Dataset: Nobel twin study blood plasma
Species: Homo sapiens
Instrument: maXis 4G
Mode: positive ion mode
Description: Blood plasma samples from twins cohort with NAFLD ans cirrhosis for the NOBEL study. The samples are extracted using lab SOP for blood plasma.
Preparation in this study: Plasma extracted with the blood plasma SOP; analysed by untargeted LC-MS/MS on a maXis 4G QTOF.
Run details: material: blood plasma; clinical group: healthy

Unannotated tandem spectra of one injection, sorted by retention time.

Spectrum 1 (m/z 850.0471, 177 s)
216.954 6
228.910 6
230.109 7
246.927 6
258.963 6
297.838 6
297.936 6
299.952 6
365.697 6
371.992 8
403.719 6
415.156 6
454.541 9
550.709 6
686.830 8
808.000 100
808.989 8
850.048 14

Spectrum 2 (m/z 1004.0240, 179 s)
80.951 7
167.039 10
171.104 7
236.955 7
239.104 5
261.002 5
271.209 5
359.721 6
384.965 7
394.967 5
473.981 6
689.174 9
819.393 5
856.428 6
870.893 8
943.991 100
944.993 24
946.004 11

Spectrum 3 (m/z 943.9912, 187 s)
148.820 9
256.818 7
295.157 6
374.929 7
380.149 7
409.869 6
444.444 11
576.072 7
661.938 7
686.970 6
694.109 7
781.929 8
865.863 7
878.130 7
882.154 7
940.963 7
941.474 7
943.989 100

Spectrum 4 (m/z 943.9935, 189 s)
80.952 8
197.100 7
216.987 7
232.942 7
262.983 9
274.091 9
377.427 9
464.986 9
561.539 10
590.946 8
600.576 9
694.089 9
699.187 7
754.948 7
773.834 10
872.969 9
941.992 7
943.990 100

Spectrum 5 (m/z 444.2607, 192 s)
133.098 6
141.095 5
159.066 13
173.082 7
216.124 23
217.123 15
230.139 38
236.863 6
247.134 5
262.003 5
292.049 6
296.199 6
301.802 6
352.129 6
353.025 7
382.894 6
441.787 7
444.265 100

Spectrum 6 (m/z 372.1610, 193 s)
141.099 17
148.052 100
148.087 15
151.008 16
176.081 51
177.081 17
179.042 12
194.087 14
199.002 15
199.033 14
201.006 13
236.123 13
270.971 13
271.032 13
297.125 17
311.189 14
315.109 14
350.199 13

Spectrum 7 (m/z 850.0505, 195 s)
158.968 8
199.076 10
233.111 7
236.954 7
299.930 12
389.999 7
459.177 9
477.054 7
521.020 7
563.975 9
643.972 7
693.988 10
745.052 7
800.015 8
808.002 100
809.004 15
847.904 7
850.054 13

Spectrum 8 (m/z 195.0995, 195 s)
83.021 41
84.932 22
99.971 7
113.962 13
125.042 19
135.061 17
136.045 20
136.074 18
141.027 13
149.140 22
154.932 23
155.022 18
172.970 18
173.070 36
192.131 24
195.097 100

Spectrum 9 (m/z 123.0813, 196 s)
122.070 9
123.046 16
123.058 21
123.083 100

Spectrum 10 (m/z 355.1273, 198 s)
96.988 15
123.084 15
136.002 23
138.971 17
146.997 13
168.980 20
190.928 26
209.031 15
215.991 13
245.049 13
266.089 17
279.112 27
301.058 19
307.159 15
323.099 57
332.216 14
353.193 26
355.132 100

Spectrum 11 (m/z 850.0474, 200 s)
247.942 11
248.921 9
270.926 9
285.029 11
294.858 9
315.082 12
394.872 10
506.926 11
556.941 10
632.857 10
657.980 13
675.988 23
695.802 10
699.149 9
808.008 100
809.022 13
838.372 13
844.454 9

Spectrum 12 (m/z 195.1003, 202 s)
81.033 18
95.088 12
98.984 5
113.130 15
135.044 44
137.992 9
170.980 14
176.110 17
195.097 100

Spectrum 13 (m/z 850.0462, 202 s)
149.948 12
166.950 9
193.093 8
195.033 8
319.972 10
320.924 13
338.898 9
380.968 8
518.112 8
546.068 9
662.883 12
675.983 12
703.922 8
792.227 11
806.546 8
807.991 100
808.999 22
850.042 19

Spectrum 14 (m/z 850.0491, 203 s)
164.962 7
284.094 8
299.932 11
301.120 16
323.102 8
339.948 9
355.137 12
427.143 8
471.033 7
519.148 7
519.236 13
541.207 7
543.955 9
673.279 7
777.156 7
807.997 100
809.009 11
809.982 8

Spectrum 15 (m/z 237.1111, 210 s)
115.980 8
134.979 13
137.092 14
143.999 9
152.965 11
173.016 6
174.988 8
177.056 8
177.091 23
178.093 9
183.137 15
191.035 11
197.040 8
206.164 12
221.115 5
231.036 8
237.114 100

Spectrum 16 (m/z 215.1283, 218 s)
91.056 42
93.075 38
95.083 40
111.970 32
121.104 40
123.081 100
131.933 46
146.996 49
153.002 31
163.120 67
172.958 37
175.113 39
181.122 69
189.014 61
192.943 40
200.093 29
204.825 32
215.124 63

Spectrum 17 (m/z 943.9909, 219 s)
164.930 8
175.041 8
176.068 9
193.095 13
210.940 9
240.970 7
241.085 8
269.134 10
343.133 8
373.989 9
381.182 7
403.188 6
425.236 7
434.139 8
623.176 7
674.864 10
776.012 7
943.992 100

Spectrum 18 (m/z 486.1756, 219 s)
117.999 8
163.000 11
165.091 8
199.007 9
227.114 9
241.110 11
280.163 9
310.047 10
310.144 100
311.270 12
337.199 8
354.213 8
359.253 9
366.209 10
427.021 8
443.151 9
444.501 8
445.933 11

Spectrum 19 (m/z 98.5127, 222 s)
77.977 22
77.998 19
87.010 60
96.009 100
96.032 18

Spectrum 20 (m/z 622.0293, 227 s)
184.071 2
212.918 4
227.923 3
228.975 3
247.938 3
259.127 3
270.940 2
289.948 2
290.929 3
331.947 4
351.961 3
352.946 4
393.976 4
413.974 3
469.899 2
540.010 12
559.018 2
622.027 100

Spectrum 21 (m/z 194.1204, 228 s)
110.038 18
123.985 20
133.013 17
135.970 27
139.075 23
154.133 13
163.042 42
172.949 8
180.844 11
194.122 100

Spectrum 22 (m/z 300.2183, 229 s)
85.028 27
85.067 16
123.081 19
136.124 15
156.963 17
157.051 15
175.008 17
197.121 15
207.102 15
211.121 18
235.205 18
240.090 14
241.142 24
256.113 14
260.121 16
283.106 31
285.092 15
300.218 100

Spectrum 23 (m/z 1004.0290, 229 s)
213.073 9
263.167 8
277.028 8
288.939 12
317.086 14
322.106 8
422.651 10
435.110 11
443.777 8
450.794 9
486.988 8
657.608 8
737.893 10
763.626 9
815.600 10
857.322 8
943.994 100
946.007 9

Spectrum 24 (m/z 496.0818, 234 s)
124.074 4
228.089 6
255.069 46
256.072 8
257.067 6
272.027 4
283.060 10
301.073 14
303.077 5
303.134 6
323.056 100
324.058 13
325.054 16
339.023 8
341.044 4
411.044 4
433.247 4
473.059 5

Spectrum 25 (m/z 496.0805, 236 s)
218.056 4
255.072 43
255.108 5
256.074 10
257.068 11
258.067 5
283.066 15
284.068 5
301.076 20
303.069 6
323.057 100
324.059 11
325.055 19
395.044 4
408.065 10
435.035 4
453.051 4
494.299 6

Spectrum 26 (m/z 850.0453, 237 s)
185.949 19
204.930 11
232.936 14
246.917 14
250.910 11
255.071 21
393.179 11
429.922 11
431.948 12
448.860 12
583.959 11
622.954 11
675.975 19
694.028 11
697.757 10
807.995 100
809.002 24
850.047 20

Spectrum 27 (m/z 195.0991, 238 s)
98.988 36
107.067 52
113.970 84
123.080 88
135.038 62
153.954 40
154.937 34
158.971 100
170.943 66
171.006 70
178.131 52

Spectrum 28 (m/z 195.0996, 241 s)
80.948 86
113.964 100
121.104 70
132.992 75
133.102 50
133.969 50
135.066 20
152.083 38
153.107 63
167.070 27
177.166 61
195.099 88

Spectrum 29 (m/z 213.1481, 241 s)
97.069 22
116.004 9
131.929 9
132.059 14
152.970 10
166.119 12
170.196 11
174.990 10
176.024 18
176.151 13
177.094 10
181.030 13
181.122 13
196.021 11
196.117 15
201.033 14
201.054 12
213.151 100

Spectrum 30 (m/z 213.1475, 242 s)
83.086 5
123.079 5
125.096 21
131.831 6
145.059 9
159.053 12
164.082 8
169.128 6
173.026 13
190.002 14
194.988 10
195.125 21
205.002 6
211.131 10
213.146 100

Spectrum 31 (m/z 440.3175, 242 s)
86.096 7
97.105 10
160.074 9
293.107 7
303.165 9
324.234 9
326.108 8
330.973 12
334.945 8
339.081 7
340.037 8
344.851 8
352.246 7
396.301 8
410.263 8
425.288 18
438.252 11
440.316 100

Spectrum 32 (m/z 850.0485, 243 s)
129.105 10
154.936 7
157.096 7
184.044 6
192.913 7
195.036 6
245.125 7
248.917 10
279.105 6
299.933 6
359.947 8
455.780 7
516.880 7
759.600 8
807.995 100
808.968 6
809.017 24
850.049 24

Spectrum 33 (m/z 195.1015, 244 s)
122.088 12
127.115 9
132.090 18
136.960 13
138.065 12
149.099 12
152.965 13
159.002 14
166.945 7
170.947 9
177.094 12
179.106 13
195.100 100

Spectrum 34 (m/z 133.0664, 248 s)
86.096 16
90.896 13
101.032 12
113.963 41
116.995 7
122.020 13
133.065 100

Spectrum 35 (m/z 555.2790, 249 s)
118.085 18
176.161 20
213.081 33
317.244 22
331.119 18
332.100 19
345.020 22
354.082 22
361.238 83
367.138 20
379.242 56
432.918 18
473.298 19
475.093 27
476.778 22
500.490 20
507.150 40
555.284 100

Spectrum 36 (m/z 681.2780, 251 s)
166.093 9
224.109 13
226.117 11
255.120 13
256.114 9
267.117 17
281.126 9
285.121 12
298.852 9
299.143 100
300.144 22
356.155 9
357.205 9
397.238 11
411.155 13
429.166 85
430.172 14
620.903 9

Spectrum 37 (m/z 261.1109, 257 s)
80.948 5
82.027 15
115.010 7
141.095 8
145.071 7
157.101 8
159.971 5
164.039 10
168.007 9
176.979 8
190.013 5
197.049 10
199.056 9
202.088 6
203.076 8
219.019 7
229.901 9
261.112 100

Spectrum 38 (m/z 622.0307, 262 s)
196.968 3
227.930 6
229.932 3
269.946 3
288.932 3
290.928 3
315.117 4
329.960 4
331.959 5
347.011 3
367.983 3
393.967 3
455.997 4
475.993 6
477.988 4
540.012 11
558.008 4
622.030 100

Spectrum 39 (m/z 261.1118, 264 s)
117.936 2
123.117 3
137.132 2
155.109 3
159.119 3
159.971 2
173.064 2
181.989 2
186.992 2
189.238 2
197.115 2
205.118 2
214.217 3
219.037 3
236.949 2
247.951 4
259.194 2
261.111 100

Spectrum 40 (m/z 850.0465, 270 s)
155.006 10
155.080 8
209.941 12
227.928 9
228.907 11
231.121 9
245.934 23
267.136 8
329.106 8
545.664 9
682.632 9
684.977 8
733.800 8
791.373 8
802.768 8
807.997 100
808.989 10
850.046 8

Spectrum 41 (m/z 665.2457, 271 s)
161.083 14
181.023 15
188.075 27
189.071 14
193.083 13
208.152 15
233.090 28
276.983 22
315.101 64
315.134 100
316.106 19
316.141 23
333.115 35
411.064 13
488.281 14
583.699 15
599.487 15
645.154 16

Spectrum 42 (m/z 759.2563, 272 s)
181.055 6
221.111 8
235.066 41
241.085 8
253.075 65
271.087 51
279.058 14
285.070 27
297.065 18
315.077 22
391.228 6
431.173 16
475.163 6
519.158 100
520.162 14
537.169 39
538.176 10
541.133 6

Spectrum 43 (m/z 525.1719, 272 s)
123.086 6
144.075 7
155.083 5
214.250 4
224.246 5
241.083 27
242.093 8
243.909 4
248.032 5
261.070 6
263.090 10
285.071 100
286.078 12
289.002 5
347.247 5
358.087 5
487.155 6
507.182 7

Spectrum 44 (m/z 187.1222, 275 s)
84.961 16
89.023 6
90.016 8
111.084 7
113.966 8
116.955 7
125.986 9
141.960 7
143.993 11
144.993 10
146.993 9
155.030 7
159.976 7
163.116 16
172.095 7
174.108 7
178.095 10
187.124 100

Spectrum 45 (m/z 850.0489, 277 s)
84.048 11
122.062 10
136.080 12
142.974 11
163.042 12
218.133 10
223.070 9
224.896 9
253.140 9
276.970 9
450.934 11
497.320 9
515.100 11
666.531 10
687.244 10
808.005 100
837.411 10
850.049 24

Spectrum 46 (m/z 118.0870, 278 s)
76.935 8
118.086 100

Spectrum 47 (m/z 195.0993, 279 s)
93.069 71
95.087 55
99.988 73
109.102 78
121.106 45
123.081 63
126.951 69
129.948 55
135.042 100
140.953 67
154.986 82
159.018 75
166.085 67
172.976 33
179.107 61
193.053 27

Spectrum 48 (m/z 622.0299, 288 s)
127.001 3
133.087 3
186.965 3
212.912 4
227.927 5
246.926 6
255.067 3
287.951 3
289.939 4
290.928 3
323.057 96
324.060 12
325.055 8
329.953 7
341.063 6
476.003 4
540.002 12
622.033 100

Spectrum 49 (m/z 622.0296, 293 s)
131.959 3
141.019 3
147.115 3
227.926 4
269.939 4
274.926 4
289.947 3
331.953 4
339.268 5
351.961 3
415.310 3
432.310 25
450.331 8
455.989 4
475.990 3
477.997 8
540.007 14
622.030 100

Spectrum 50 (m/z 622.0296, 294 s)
161.132 3
175.148 4
225.162 3
247.934 5
274.931 5
287.945 5
311.952 4
321.263 5
339.273 10
393.969 4
414.305 7
432.313 30
433.317 3
450.320 10
477.997 5
540.015 7
558.012 6
622.029 100

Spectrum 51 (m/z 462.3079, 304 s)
114.000 9
119.089 10
142.078 7
182.056 7
185.133 9
187.146 7
203.021 7
226.255 31
233.115 8
234.935 7
250.177 9
268.266 100
269.220 22
296.202 7
323.093 9
338.156 7
415.141 9
459.392 9

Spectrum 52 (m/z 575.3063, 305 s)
81.073 12
85.032 12
97.088 16
123.112 14
141.022 17
167.187 17
184.074 100
201.049 14
241.259 22
259.266 61
260.994 14
283.051 12
294.982 15
315.936 16
417.289 27
418.110 15
549.054 13
552.523 14

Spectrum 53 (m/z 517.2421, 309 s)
85.028 12
95.085 12
150.942 12
199.023 77
201.163 25
212.962 12
231.092 20
301.217 11
339.253 13
387.164 12
396.198 13
411.738 12
451.496 14
453.246 12
462.018 17
498.493 12
507.503 24
517.238 100

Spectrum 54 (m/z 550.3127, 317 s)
86.099 15
104.106 48
105.108 10
125.003 9
133.969 11
161.016 9
184.074 100
185.885 11
309.124 11
315.111 10
336.106 9
339.397 10
342.152 11
348.877 9
422.173 10
507.506 10
548.304 13
550.311 90

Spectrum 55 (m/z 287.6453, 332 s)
123.089 34
139.030 46
146.977 43
164.043 50
166.060 39
167.047 43
177.935 41
184.075 100
210.973 38
223.073 40
224.958 39
225.089 37
240.095 63
251.132 40
256.012 33
272.052 43
283.126 45
284.865 37

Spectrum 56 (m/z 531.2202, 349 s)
80.950 9
95.085 9
104.109 9
134.107 8
143.024 10
184.073 30
189.169 9
234.154 15
249.090 12
308.097 9
339.226 8
355.178 22
356.189 14
490.013 9
497.078 11
519.007 9
529.317 11
531.221 100

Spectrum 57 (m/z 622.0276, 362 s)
166.951 3
167.942 3
168.005 3
228.909 3
232.919 4
243.936 4
247.936 5
267.216 4
269.939 6
288.928 3
352.920 3
352.954 4
393.976 4
413.983 4
477.993 5
530.249 3
540.002 15
622.026 100

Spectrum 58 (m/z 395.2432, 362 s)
96.090 2
115.037 3
122.975 3
147.115 2
188.085 9
197.094 3
203.109 16
204.112 5
228.986 3
259.171 100
260.172 15
261.180 3
305.085 3
313.144 2
339.687 3
356.261 2
357.135 3
395.239 2

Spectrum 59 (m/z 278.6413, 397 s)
104.106 30
112.993 56
136.937 21
158.039 47
169.032 21
180.961 25
184.075 100
197.051 20
198.971 30
210.143 23
210.973 20
221.034 20
226.007 20
240.102 73
241.194 22
246.086 21
251.137 23
270.136 22

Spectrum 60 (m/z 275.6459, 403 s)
83.085 44
95.086 34
97.103 48
111.120 37
112.991 45
124.999 62
140.982 34
142.981 40
148.041 53
156.022 56
166.066 49
181.040 36
185.033 55
196.931 100
238.288 38
240.103 70
255.998 52
273.970 36

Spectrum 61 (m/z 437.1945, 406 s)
85.066 13
170.108 14
171.124 12
177.134 16
183.045 12
203.184 13
244.148 12
253.203 14
294.115 14
311.109 12
341.284 12
370.213 20
373.765 17
384.182 14
415.911 12
416.319 45
417.315 37
437.190 100

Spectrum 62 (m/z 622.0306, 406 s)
206.967 4
243.936 4
247.930 4
249.928 6
283.023 5
287.952 5
311.123 4
327.960 5
353.955 4
361.275 4
415.971 5
445.240 5
476.097 4
540.001 13
558.032 4
619.289 6
620.278 4
622.031 100

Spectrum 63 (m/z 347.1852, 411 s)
95.084 11
123.121 17
124.122 10
184.072 8
184.134 13
185.053 10
199.146 9
203.022 9
243.223 8
255.237 10
255.993 8
285.096 8
285.228 8
285.935 8
330.223 10
341.209 8
345.036 10
347.185 100

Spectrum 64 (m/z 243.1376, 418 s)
106.035 5
113.963 3
123.985 4
143.087 3
143.140 5
146.068 2
184.115 5
185.948 4
185.984 5
199.029 3
199.094 2
204.123 10
225.194 5
243.140 100

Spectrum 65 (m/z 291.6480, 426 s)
88.969 27
95.087 48
104.111 78
110.105 23
119.085 53
121.099 28
123.124 29
131.000 35
160.029 22
162.945 51
181.052 28
184.071 100
191.110 23
198.969 35
201.157 21
208.009 21
228.984 22
230.185 21

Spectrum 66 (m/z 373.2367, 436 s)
115.057 4
184.070 5
194.087 5
218.984 4
235.043 4
253.217 4
264.264 4
270.862 4
280.149 4
289.159 5
289.305 4
309.074 4
331.298 4
332.210 5
335.266 8
360.015 4
371.207 5
373.236 100

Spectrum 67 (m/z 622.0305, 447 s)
104.107 5
152.074 4
206.975 4
247.992 3
269.933 3
274.931 4
331.955 10
349.230 4
371.119 3
393.974 3
415.160 3
455.991 3
473.344 3
540.005 9
558.008 3
568.334 4
576.290 5
622.029 100

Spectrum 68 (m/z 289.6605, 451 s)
97.102 21
104.106 31
109.104 24
124.995 17
150.004 17
155.002 15
174.039 15
181.016 16
184.076 29
186.924 28
196.931 21
198.933 15
231.932 27
240.101 100
252.953 24
260.834 19
265.258 28
288.134 20

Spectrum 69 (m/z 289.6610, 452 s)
104.107 49
126.004 23
131.002 28
184.077 72
196.933 37
198.091 32
198.929 37
212.943 27
223.997 26
239.993 26
240.100 100
240.954 26
256.003 51
272.969 37
279.167 46
280.075 25
281.155 39
288.148 26

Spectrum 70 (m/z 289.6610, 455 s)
83.087 23
86.094 24
118.917 22
140.016 24
184.075 100
195.067 19
197.066 28
206.928 22
210.910 21
224.116 17
231.927 19
240.101 90
252.954 21
258.018 23
272.964 19
272.987 29
273.999 24
280.137 16

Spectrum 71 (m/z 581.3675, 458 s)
81.072 2
105.110 3
137.061 3
184.075 11
193.123 4
232.091 5
243.123 5
276.021 3
294.150 3
339.292 3
393.999 3
430.707 3
436.147 3
457.302 3
522.303 4
535.076 3
578.333 5
581.365 100

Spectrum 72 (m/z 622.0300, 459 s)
186.964 5
212.911 5
245.937 4
287.949 5
331.957 11
361.745 5
373.263 5
380.184 4
393.975 8
455.985 7
457.206 5
475.986 5
504.353 5
513.317 4
540.017 10
578.271 6
620.435 5
622.028 100

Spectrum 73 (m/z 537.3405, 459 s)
86.100 10
104.108 38
140.072 12
145.098 7
146.986 13
162.099 9
162.946 7
184.074 28
227.124 11
327.042 8
373.237 9
485.278 8
502.401 12
519.006 12
534.329 10
535.347 19
535.827 30
537.342 100

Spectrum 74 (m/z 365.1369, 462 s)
117.068 3
118.075 3
143.094 3
159.113 2
180.031 3
184.056 3
184.076 4
191.149 4
203.104 3
219.137 3
262.257 2
283.166 3
290.172 5
301.141 3
325.030 3
356.292 2
363.251 4
365.137 100
